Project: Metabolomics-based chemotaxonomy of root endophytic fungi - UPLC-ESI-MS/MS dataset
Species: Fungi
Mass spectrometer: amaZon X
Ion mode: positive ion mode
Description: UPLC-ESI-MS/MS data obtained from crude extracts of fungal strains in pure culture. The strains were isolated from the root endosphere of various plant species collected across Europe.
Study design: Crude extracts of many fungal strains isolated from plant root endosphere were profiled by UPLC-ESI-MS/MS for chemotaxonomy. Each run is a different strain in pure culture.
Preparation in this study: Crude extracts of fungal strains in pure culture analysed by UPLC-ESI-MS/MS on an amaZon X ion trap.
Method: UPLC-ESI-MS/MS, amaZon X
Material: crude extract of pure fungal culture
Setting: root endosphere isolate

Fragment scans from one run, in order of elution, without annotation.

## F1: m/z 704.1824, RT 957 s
232.1692 7
350.1561 58
351.1228 18
368.1512 8
477.1844 15
478.2436 8
569.4601 7
577.2542 100
578.2855 38
642.4359 5
686.3821 4
702.3538 10

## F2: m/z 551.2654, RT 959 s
185.0218 15
298.2027 13
343.0235 11
355.1798 12
463.3370 38
464.4020 20
465.2499 18
477.4718 12
480.2765 12
490.5005 14
505.4905 11
506.4344 12
507.3096 52
507.4515 19
532.3408 20
534.4896 23
535.1855 18
549.4967 100

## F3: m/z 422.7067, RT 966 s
134.1013 55
135.1264 7
148.0960 20
195.0944 10
196.0903 6
210.1615 4
239.1596 10
260.2640 8
274.2619 7
296.2047 9
322.3056 5
336.2456 100
337.2502 51
338.2734 13
350.2702 11
351.2447 10
376.9935 6
377.2990 11

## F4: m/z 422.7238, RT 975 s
134.1053 53
135.1374 6
148.1191 13
195.1159 4
296.2127 15
322.2317 9
336.2540 100
337.2595 53
338.2918 11
350.2694 7
377.2228 6

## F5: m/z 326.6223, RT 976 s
186.2144 100
187.2320 18
242.9904 4
283.2211 7

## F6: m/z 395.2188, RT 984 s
198.1153 9
199.2002 18
213.1186 14
223.1783 12
237.1146 16
251.0243 24
268.1120 30
269.1833 16
270.1411 9
281.2093 8
283.2378 9
293.1701 24
311.2108 100
312.3089 12
325.2077 11
375.2105 8
377.2418 52
378.2210 17

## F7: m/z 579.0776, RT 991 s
223.0531 9
248.1781 9
263.0543 11
288.2097 8
327.2625 21
351.2421 8
360.2446 6
434.3521 7
451.2096 8
460.2721 8
465.2099 12
524.3971 7
538.6780 7
551.3655 7
558.3966 7
561.4109 23
565.7720 10
577.4087 100

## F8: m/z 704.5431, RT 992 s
232.1499 9
350.1727 63
351.2267 15
368.1658 6
477.2077 18
485.1605 5
577.2604 100
578.2507 31
579.2573 12
702.4304 5

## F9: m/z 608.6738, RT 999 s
268.9593 44
313.2094 35
315.2096 34
354.8986 34
382.2919 44
411.3307 59
432.0536 34
432.8655 35
471.2409 36
480.2716 43
543.4288 100
573.3350 63
579.3655 32
591.3074 48
592.4893 31
593.3096 56
605.3324 59
606.3446 96

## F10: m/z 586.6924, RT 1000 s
474.3561 55
475.3271 24
530.3608 100
531.3011 32
532.3049 5

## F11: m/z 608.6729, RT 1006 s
267.1155 31
293.1157 36
354.3547 34
354.9965 100
365.2720 41
407.0529 41
457.3342 48
467.4601 41
479.3129 61
519.5565 42
527.3353 33
533.5547 33
546.2964 38
547.6468 32
551.2282 87
571.3986 54
580.2578 36
589.4193 57

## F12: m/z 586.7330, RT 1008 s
474.2725 55
475.3487 9
476.2416 6
530.2775 100
531.3134 33
532.3367 6
555.1484 4
570.3287 4
